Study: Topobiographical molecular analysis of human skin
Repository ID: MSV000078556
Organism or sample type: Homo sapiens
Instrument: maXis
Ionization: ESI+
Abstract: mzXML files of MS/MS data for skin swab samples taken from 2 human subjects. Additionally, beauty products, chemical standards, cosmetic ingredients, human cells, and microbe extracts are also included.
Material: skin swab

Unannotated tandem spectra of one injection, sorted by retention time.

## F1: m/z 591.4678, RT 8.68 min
strong (>30%): 591.4625
medium (5-30%): 115.1100 117.0886 173.1522 227.2162 231.0584 289.2336 313.2329 347.2693 361.2338 579.9000 580.4060 582.9413 583.4589 587.9152 588.4108 588.9241 589.4121

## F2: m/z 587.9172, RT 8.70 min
strong (>30%): 579.4009 587.9104
medium (5-30%): 115.1128 117.0924 251.1645 289.2387 313.2321 367.2591 405.3108 579.9007 580.3811 580.4124 581.0823 582.9439 583.4042 584.4069 585.4189 586.0908

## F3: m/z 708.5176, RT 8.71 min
strong (>30%): 383.1425 439.2036 663.4537 708.5101
medium (5-30%): 307.0993 327.0802 328.0856 329.3142 365.1342 384.1464 414.0144 440.2051 495.2637 496.2714 551.3209 607.3945 664.4533 665.4536

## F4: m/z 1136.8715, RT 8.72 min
strong (>30%): 1136.8628
medium (5-30%): 173.1513
weak (<5%): 115.1106 175.1322 231.1889 232.1998 289.2379 425.3163 554.4879 871.9332 1052.9575 1119.8176 1120.8378 1133.8198 1134.8610

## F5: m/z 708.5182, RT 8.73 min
strong (>30%): 383.1391 439.2039 495.2664 663.4551 664.4545 708.5118
medium (5-30%): 215.1444 251.0483 327.0807 365.1309 371.0902 384.1423 440.2042 496.2687 607.3880 608.3967 665.4640 666.4359

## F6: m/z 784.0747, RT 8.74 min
strong (>30%): 780.5912 781.0966 781.5955 784.0700
medium (5-30%): 115.1111 117.0909 173.1531 175.1323 231.1964 233.1769 298.7392 365.1344 772.0736 782.0929 782.5095
weak (<5%): 289.2384 429.2922 781.3959

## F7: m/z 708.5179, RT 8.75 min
strong (>30%): 383.1407 439.2066 495.2647 663.4536 664.4556 708.5092
medium (5-30%): 251.0468 327.0800 363.1698 365.1451 384.1406 440.2092 441.2143 447.1116 496.2742 551.3281 665.4601 705.4886

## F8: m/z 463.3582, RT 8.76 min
strong (>30%): 105.0720 107.0833 135.1156 159.1153 161.1314 189.1639 191.1815 217.1946 461.3584 463.3535
medium (5-30%): 133.1012 147.1156 149.1349 175.1523 190.1651 192.1768 203.1819 425.3820

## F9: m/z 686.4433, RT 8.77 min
strong (>30%): 666.4631 686.4342
medium (5-30%): 116.1180 117.0906 157.1167 173.1498 243.9418 284.7202 298.7266 330.2365 429.3482 441.2098 442.2223 497.2592 665.4698 683.5557 684.1686 684.5381

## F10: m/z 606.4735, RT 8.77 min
strong (>30%): 606.4659
medium (5-30%): 173.1536 227.1985 231.1971 283.2616 597.9594 598.4532 604.4362
weak (<5%): 171.1361 213.1719 214.1611 232.1998 233.1248 235.1326 330.7498 603.4893 603.9140 604.5080

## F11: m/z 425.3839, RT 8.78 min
strong (>30%): 95.0854 107.0856 123.1181 133.1014 135.1178 137.1355 149.1338 163.1506 177.1628 187.1523 191.1786 201.1649 203.1776 217.1937 231.2090 257.2257 285.2616 407.3667

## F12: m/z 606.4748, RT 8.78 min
strong (>30%): 597.9540 606.4678
medium (5-30%): 115.1108 173.1530 175.1304 233.1765 283.2642 298.7387 589.5093 598.4575 598.9622 599.4643 600.9290 601.4326
weak (<5%): 117.0909 269.7153 301.7131 466.3653

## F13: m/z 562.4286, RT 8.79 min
strong (>30%): 485.3809 562.4233
medium (5-30%): 115.1132 133.0869 141.1133 157.1042 173.1547 193.1182 227.1995 228.2008 289.2383 299.2373 405.3064 463.3857 480.4287 481.4337 559.9064 560.3756

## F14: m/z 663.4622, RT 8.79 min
strong (>30%): 327.0783 383.1407 384.1469
medium (5-30%): 129.0919 227.1290 251.0447 272.1607 276.7190 328.0826 330.2508 431.3070 439.2031 440.2060 495.2659 551.3301 607.3854 608.3963 609.3987

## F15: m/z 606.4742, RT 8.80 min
strong (>30%): 597.9532 606.4711
medium (5-30%): 115.1120 117.0903 173.1528 175.1341 231.1935 269.7190 327.7628 598.4556 598.9560 599.4589 600.4311
weak (<5%): 174.1574 283.2639 328.2638 589.5092 600.9364

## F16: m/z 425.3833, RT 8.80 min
strong (>30%): 425.3772
medium (5-30%): 109.1016 121.1012 135.1167 149.1303 163.1483 175.1442 177.1637 189.1641 201.1628 203.1797 217.1949 229.1943 285.2589 315.2675 343.2900 407.3654 408.3658

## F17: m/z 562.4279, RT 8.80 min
strong (>30%): 485.3822 562.4235
medium (5-30%): 133.0884 141.1132 173.1547 239.1540 270.2225 324.1982 463.4048 464.3961 480.4241 481.4268 482.3608 486.3848 553.9169 559.3918 560.3854 560.9177

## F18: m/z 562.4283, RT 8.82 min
strong (>30%): 562.4265
medium (5-30%): 115.1155 134.0899 141.1135 160.1442 173.1539 214.1530 243.1817 278.7337 288.1187 298.7430 463.4034 480.4250 481.4187 485.3774 546.4651 553.9052 560.3416

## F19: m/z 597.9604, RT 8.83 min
strong (>30%): 173.1535 298.7401 597.9542
medium (5-30%): 115.1113 117.0908 174.1563 214.1554 231.1938 233.1754 243.1766 251.1844 269.7190 270.2225 272.1957 289.2350 299.2437 327.7635 328.2635

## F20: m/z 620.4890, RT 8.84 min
strong (>30%): 617.4318 620.4846
medium (5-30%): 109.1018 115.1106 117.0913 173.1534 228.2812 289.2401 356.7748 395.3739 608.9105 609.4285 611.0677 611.9695 612.4688 616.9247 617.9317 618.4338

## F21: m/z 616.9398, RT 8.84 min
strong (>30%): 616.9331
medium (5-30%): 115.1121 117.0863 146.0786 173.1564 231.1962 269.7294 280.1861 327.2375 335.2231 559.3536 608.4135 608.9232 611.9649 613.4279 613.4747 614.4702 615.4147

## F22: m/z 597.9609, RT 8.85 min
strong (>30%): 173.1537 269.7186 597.9561
medium (5-30%): 115.1116 117.0905 175.1320 214.1548 231.1958 233.1752 241.2004 270.2216 272.1964 289.2372 298.7412 299.2431 301.2187 327.7609 385.8047

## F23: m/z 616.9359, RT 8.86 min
strong (>30%): 616.9326
medium (5-30%): 117.0940 124.0473 173.1529 233.1776 309.2066 559.3819 605.4535 608.4176 608.9261 609.4208 611.9689 612.9283 613.4336 613.9726 614.4292 614.4850 614.9221

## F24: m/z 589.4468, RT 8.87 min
strong (>30%): 115.1109 173.1532 175.1328 231.1933 233.1752
medium (5-30%): 117.0911 174.1561 176.1356 227.1978 232.1869 289.2325 291.2165 292.2187 349.2601 407.2990 465.3345 466.3477 587.4186

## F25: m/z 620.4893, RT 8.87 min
strong (>30%): 617.4337 620.4855
medium (5-30%): 115.1100 173.1509 175.1315 231.1965 347.2702 597.9603 608.4149 608.9304 609.4222 611.9739 612.4750 612.9784 616.9332 617.9366 618.4219 618.9276

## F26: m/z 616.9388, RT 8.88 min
strong (>30%): 616.9337
medium (5-30%): 115.1118 117.0907 173.1524 231.1937 249.0631 269.2523 338.2293 608.4185 608.9236 609.4199 611.9673 612.4647 612.9233 613.4290 613.5573 613.9828 614.4473

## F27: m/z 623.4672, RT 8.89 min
strong (>30%): 619.9116 620.4166 620.4823 620.9893 621.4848 623.4641
medium (5-30%): 173.1536 269.7214 597.9575 598.4732 611.9677 612.4774 617.4619 619.7823 619.9833 620.5864 620.9169 621.3497

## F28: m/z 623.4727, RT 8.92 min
strong (>30%): 620.4819 620.9836 621.4807 623.4734
medium (5-30%): 107.9687 115.1142 136.9619 173.1494 386.2863 394.8004 597.9680 598.4506 611.9779 612.4681 612.9823 619.9214 620.4034 620.5941

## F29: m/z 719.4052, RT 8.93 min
strong (>30%): 217.0557 233.1716 239.0831 495.0048 599.4471 600.4433 700.4841
medium (5-30%): 149.1325 241.2167 273.1915 309.1251 309.2726 315.2857 331.1727 340.3127 358.7849 363.7655 701.5158

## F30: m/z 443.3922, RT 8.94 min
strong (>30%): 425.3725 441.2955
medium (5-30%): 107.0853 109.1008 119.0868 121.1003 125.0945 135.1161 143.1069 147.1130 149.1346 151.1482 203.1740 217.1972 261.2209 271.2401 407.3608 426.3836

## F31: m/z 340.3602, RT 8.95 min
strong (>30%): 340.3574
medium (5-30%): 100.0722 140.9885 155.0674 162.0390 163.0749 166.0675 201.1572 247.2487 321.1660 338.1125

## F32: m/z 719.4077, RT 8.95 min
strong (>30%): 109.0975 159.1166 181.1502 240.0940 260.2148 283.1136 283.2676 310.2927 342.9106 405.3143 599.4437 610.4039 639.4922 640.5133 715.5287 716.5266 717.5623 717.6065

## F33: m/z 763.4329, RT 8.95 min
strong (>30%): 643.4722 763.4268
medium (5-30%): 117.0883 118.0973 150.1359 175.1321 233.1691 241.2012 255.2322 283.2605 478.3344 644.4792 645.5024 661.5103 662.4800 663.5016 760.6433 761.5407

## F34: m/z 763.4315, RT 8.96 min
strong (>30%): 763.4246
medium (5-30%): 117.0969 209.1703 233.1763 249.1580 250.1790 482.3518 643.4763 644.4870 645.4758 761.5463
weak (<5%): 181.1475 299.2420 317.2586 360.2513 375.2610 435.3130 640.5283

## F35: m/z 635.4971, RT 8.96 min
strong (>30%): 115.0791 115.1121 117.0893 157.1240 173.1531 175.1330 298.7382 339.2890 424.2876 626.9736 627.4606 627.9760 629.4573 629.9649 632.7849
medium (5-30%): 283.2661 429.2861 632.4575

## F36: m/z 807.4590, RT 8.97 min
strong (>30%): 687.4996 807.4473
medium (5-30%): 101.0611 117.0911 145.1297 173.1225 175.1325 227.2008 233.1689 269.2526 292.7296 327.7336 387.2991 407.3020 706.5327 707.5230 720.3820 804.5782

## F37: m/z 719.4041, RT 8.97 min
strong (>30%): 719.3973
medium (5-30%): 159.1010 176.1492 226.9431 233.1701 243.1721 244.1683 255.2381 273.1783 291.2110 381.3380 448.3260 599.4473 600.4579 715.4938 715.5333 716.5159 716.6495

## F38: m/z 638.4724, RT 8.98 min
strong (>30%): 635.4888 635.9868 636.4893 638.4654
medium (5-30%): 115.1118 117.0913 173.1532 174.1581 231.1944 327.7631 388.2751 485.3482 626.9805 627.4731 627.9797 629.4561 629.9481 630.4631

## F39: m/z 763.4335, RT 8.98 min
strong (>30%): 763.4232
medium (5-30%): 101.0576 120.0563 227.1948 283.1220 283.2601 301.2125 339.2278 498.6962 643.4674 644.4803 645.4771 657.8218 662.4742 731.5493 760.5757 761.5497 761.6072

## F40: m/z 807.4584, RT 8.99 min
strong (>30%): 807.4499
medium (5-30%): 117.0905 141.1114 173.1513 231.2009 233.1743 239.0885 243.1411 283.1186 283.2592 493.8111 621.4143 687.4993 688.5110 689.5253 802.0990 803.5695 804.5436

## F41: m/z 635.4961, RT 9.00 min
strong (>30%): 635.4897
medium (5-30%): 115.1109 173.1532 626.9746 627.4767
weak (<5%): 117.0908 157.1216 175.1319 214.1568 231.1959 269.7206 289.2375 298.7419 299.2411 327.7653 627.9771 629.4515 629.9447

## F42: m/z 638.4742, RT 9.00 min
strong (>30%): 635.4890 635.9904 636.4919 638.4670
medium (5-30%): 115.1116 117.0899 173.1538 175.1335 231.1931 233.1748 269.7190 289.2322 298.7407 626.9768 627.4789 627.9798 629.4553
weak (<5%): 628.4785

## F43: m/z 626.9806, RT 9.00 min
strong (>30%): 115.1108 173.1530 231.1948 626.9754
medium (5-30%): 174.1590 233.1767 269.7188 270.2181 270.7227 272.1987 289.2420 299.2455 327.7552 328.2558 359.2596 397.2812 445.3128 624.8000

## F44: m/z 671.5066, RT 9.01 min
strong (>30%): 663.4875 671.5026
medium (5-30%): 117.0906 131.0680 173.1556 251.1296 319.9379 327.7610 409.9626 584.4749 633.9387 640.4468 662.9839 668.5131 668.9440 669.4843 669.7782 669.9433

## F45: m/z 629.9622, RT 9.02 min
strong (>30%): 115.1103 173.1522 269.7190 626.9776 627.4777 627.9766 629.9558
medium (5-30%): 117.0899 175.1323 214.1554 231.1962 233.1754 243.1755 270.2227 272.1974 291.2145 298.7399 356.7840

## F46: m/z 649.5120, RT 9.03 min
strong (>30%): 173.1539 645.9536 646.4567 647.4502
medium (5-30%): 102.0629 107.9675 115.1110 123.0484 221.0192 227.1979 269.1907 289.2395 307.1125 337.1022 554.6423 640.9908 646.9681 647.5122

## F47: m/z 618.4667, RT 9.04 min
strong (>30%): 115.1115 117.0900 173.1541 175.1315 231.1935 233.1756
medium (5-30%): 115.0746 174.1561 203.1696 291.2164 301.2228 347.2773 349.2573 615.9298 616.4285 616.4788 616.9431 618.4655

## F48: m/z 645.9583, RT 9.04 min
strong (>30%): 645.9543
medium (5-30%): 280.1835 311.2951 577.3560 577.4965 635.2158 637.4370 640.9892 641.9518 642.4453 642.9480 643.3895
weak (<5%): 115.0748 173.1139 291.2450 634.4744 641.4475 643.4487

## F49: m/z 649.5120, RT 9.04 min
strong (>30%): 649.5042
medium (5-30%): 115.1117 173.1554 223.1316 231.1961 233.1783 637.9498 638.9543 640.9786 641.4915 645.9507 646.4537 646.9544 647.4493
weak (<5%): 199.1713 619.5991 647.5534 647.9488

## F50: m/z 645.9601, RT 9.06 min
strong (>30%): 645.9540
medium (5-30%): 115.1131 117.0894 173.1542 255.2339 280.1969 297.2815 559.3575 637.4420 637.4993 640.9941 641.9546 642.4450 642.9579 643.4805 643.5332 644.4506
weak (<5%): 231.1949

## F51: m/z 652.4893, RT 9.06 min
strong (>30%): 649.5021 650.0065 650.5043 652.4815
medium (5-30%): 117.0910 119.1041 173.1527 175.1350 231.1968 626.9810 627.4808 640.9941 641.4847 648.4441 648.9312 649.4317 649.9348 650.9528

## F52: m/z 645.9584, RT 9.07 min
strong (>30%): 645.9539
medium (5-30%): 173.1533 231.1977 637.4362 637.9461 640.9929 641.9471 642.4454 642.9509
weak (<5%): 115.1105 117.0898 227.2009 267.2285 311.2987 338.2231 638.9442 641.4905 643.4824

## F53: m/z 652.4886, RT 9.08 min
strong (>30%): 648.9323 649.4291 649.5065 650.0068 650.5087 652.4829
medium (5-30%): 115.1112 117.0930 173.1543 626.9688 627.4835 628.0057 629.9406 640.9967 641.4782 648.4360 649.9280 650.4398

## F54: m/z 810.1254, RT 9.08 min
strong (>30%): 810.1169
medium (5-30%): 115.1111 131.1090 142.0979 173.1545 192.1276 231.1954 233.1731 269.7325 281.2518 283.2583 337.1914 405.3304 427.3030 561.4005 640.4398 640.9451 807.5219

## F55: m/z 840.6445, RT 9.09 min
strong (>30%): 227.2000 840.6394
medium (5-30%): 175.1293 199.1726 228.2045 233.1722 234.1731 271.1743 271.2103 384.7094 423.2767 640.9459 641.4575 675.5267 836.6851 837.5527 837.6959 838.5720

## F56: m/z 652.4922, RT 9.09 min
strong (>30%): 649.5027 650.0063 650.5075
medium (5-30%): 115.1116 117.0928 173.1557 231.1961 337.1103 626.9811 627.4978 640.9774 641.4854 648.4340 648.7058 648.9291 649.4359 649.9333 650.4346

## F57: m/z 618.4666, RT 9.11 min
strong (>30%): 115.1109 173.1530 233.1725
medium (5-30%): 115.0756 117.0905 174.1570 175.1322 203.1655 231.1952 232.1925 262.1973 291.2187 349.2602 407.3036 465.3385 541.3913 615.9399 616.4323

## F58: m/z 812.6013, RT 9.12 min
strong (>30%): 809.6133 810.1136 810.6146 812.5918
medium (5-30%): 115.1126 116.1159 117.0891 173.1543 174.1573 175.1345 231.1940 233.1742 270.2357 283.2636 562.4139 640.4541 809.2602 809.4334

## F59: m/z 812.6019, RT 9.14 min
strong (>30%): 809.6160 810.1192 810.6169 812.5937
medium (5-30%): 115.1111 117.0907 173.1536 174.1549 175.1337 227.2010 231.1919 233.1753 369.2608 371.2371 589.4741 801.0869 801.6067 809.4960

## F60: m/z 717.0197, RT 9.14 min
strong (>30%): 714.5367 715.0372 717.0144
medium (5-30%): 117.0897 153.0957 157.1230 255.2455 283.2593 313.1924 319.7461 376.7957 460.3103 706.5393 710.1630 712.9728 713.4985 714.0227 714.8668

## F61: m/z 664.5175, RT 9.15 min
strong (>30%): 117.0949 173.1559 199.1667 227.2016 255.2334 270.2258 311.2953 347.1725 495.2664 627.0051 655.9824 656.4974 657.8171 658.9661 661.9373 661.9664 662.4947 663.0026

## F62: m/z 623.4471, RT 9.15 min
strong (>30%): 173.1538 620.4628 620.9657 621.4658 623.4471
medium (5-30%): 115.1107 117.0904 175.1290 175.1559 214.1570 231.1930 233.1757 269.7197 289.2368 298.7375 327.7596 347.2695 356.7833

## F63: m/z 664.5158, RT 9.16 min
strong (>30%): 664.5084
medium (5-30%): 115.1109 173.1527 655.9996 656.4967 661.4700
weak (<5%): 117.0888 175.1332 233.1765 269.2431 272.2002 283.2627 291.2161 657.0039 658.1540 662.4650 662.4851 663.0144

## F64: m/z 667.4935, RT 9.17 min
strong (>30%): 664.5105 665.0104 665.5143 667.4871
medium (5-30%): 115.1118 117.0939 157.1186 173.1546 231.1937 269.7176 298.7387 311.2275 655.9966 656.4913 657.0093 658.9725 664.4421 665.9539

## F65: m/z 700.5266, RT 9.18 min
strong (>30%): 700.5230
medium (5-30%): 115.1091 133.0879 159.1243 173.1552 183.0579 233.1673 251.1613 369.2559 373.0937 484.6518 692.0085 692.5012 695.0085 697.4783 697.8234 697.8666 698.9821

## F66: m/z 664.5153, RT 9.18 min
strong (>30%): 664.5104
medium (5-30%): 115.1121 117.0910 173.1532 655.9968 656.4980
weak (<5%): 174.1566 175.1357 227.1905 233.1744 243.1754 327.7636 385.8101 405.3187 656.9983 658.4748 658.9726 661.4740

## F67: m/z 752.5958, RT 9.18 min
strong (>30%): 227.1999 752.5899
medium (5-30%): 130.0957 173.1607 199.1631 228.2038 229.2133 233.1804 255.2340 263.2029 273.0636 283.2636 293.2301 294.1909 309.2257 669.5206 750.5206 750.6450

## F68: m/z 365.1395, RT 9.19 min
strong (>30%): 365.1353
weak (<5%): 117.0906 133.0833 151.0950 164.9142 213.2166 243.1014 259.0969 301.2024

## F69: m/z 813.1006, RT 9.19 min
strong (>30%): 809.6128 810.1169 810.6175 813.0948
medium (5-30%): 115.1110 117.0904 173.1528 175.1310 231.1950 232.2023 811.1147
weak (<5%): 174.1617 233.1753 283.2638 289.2418 311.2155 369.2449

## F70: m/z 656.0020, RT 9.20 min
strong (>30%): 173.1536 298.7443 655.9953
medium (5-30%): 115.1128 117.0899 231.1960 233.1770 241.1992 269.7199 291.2111 308.2422 327.7617 328.2601 348.2848 356.7838 357.2793 653.4451 653.4978

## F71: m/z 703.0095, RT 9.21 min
strong (>30%): 700.5222 701.0206
medium (5-30%): 115.1110 117.0949 173.1557 174.1599 231.1932 245.1792 301.7097 347.2503 365.1350 669.9678 687.5604 692.0059 692.4866 694.9905 700.1068 700.6138

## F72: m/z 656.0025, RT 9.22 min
strong (>30%): 173.1530 231.1942 655.9954
medium (5-30%): 115.1114 117.0888 174.1559 175.1314 232.1982 233.1740 269.7216 289.2375 291.2135 298.7404 299.2462 327.7598 347.2771 356.7750 385.8027

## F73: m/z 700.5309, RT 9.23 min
strong (>30%): 115.1135 117.0900 131.1068 173.1535 215.2057 231.1998 308.2091 309.2803 553.8888 561.4478 577.3640 669.4604 669.9590 692.0098 692.5080 694.4899 697.1542 698.4598

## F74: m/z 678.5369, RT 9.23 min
strong (>30%): 365.1382 663.4562 674.9832 675.4738 675.9742 676.4913 676.9893
medium (5-30%): 117.0863 141.1137 173.1538 199.1658 255.2288 272.2526 337.1045 338.1048 495.2655 551.3344 670.0178
